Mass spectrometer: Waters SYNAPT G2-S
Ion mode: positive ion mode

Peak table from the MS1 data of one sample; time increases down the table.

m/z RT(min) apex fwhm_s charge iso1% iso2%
430.056 1.91 2.4e2 4 - - -
163.025 1.91 4.4e2 4 - - -
107.077 1.91 2.9e2 4 - - -
340.989 1.91 3.7e2 2 - - -
447.077 1.91 3.5e2 3 - - -
117.059 1.91 2.8e2 1 - - -
282.031 1.92 2.7e2 1 - - -
158.086 1.92 3.6e2 1 - - -
431.050 1.92 2.7e2 3 - - -
446.088 1.92 2.6e2 1 - - -
193.141 1.92 2.5e2 1 - - -
187.111 1.93 2.8e2 1 - - -
179.051 1.93 3.4e2 2 - - -
105.061 1.93 2.9e2 1 - - -
153.058 1.93 2.6e2 1 - - -
205.141 1.93 2.5e2 1 - - -
221.135 1.93 2.5e2 4 - - -
121.054 1.94 2.8e2 2 - - -
519.096 1.94 3.1e2 1 - - -
125.086 1.94 2.5e2 1 - - -
107.039 1.94 3.1e2 1 - - -
150.015 1.94 2.7e2 2 - - -
220.163 1.94 2.5e2 1 - - -
504.064 1.94 4.2e2 2 - - -
139.100 1.94 3.1e2 2 - - -
159.102 1.94 3.0e2 1 - - -
217.089 1.94 2.7e2 1 - - -
155.057 1.95 3.3e2 1 - - -
158.083 1.95 2.7e2 2 - - -
81.063 1.95 2.4e2 1 - - -
177.078 1.95 2.7e2 1 - - -
519.095 1.96 3.0e2 1 - - -
430.053 1.96 2.7e2 1 - - -
220.159 1.96 2.4e2 1 - - -
105.024 1.96 4.2e2 1 - - -
123.034 1.96 2.7e2 2 - - -
203.162 2.12 2.9e2 1 - - -
121.055 2.12 4.3e2 1 - - -
133.054 2.12 2.9e2 1 - - -
109.057 2.12 3.5e2 1 - - -
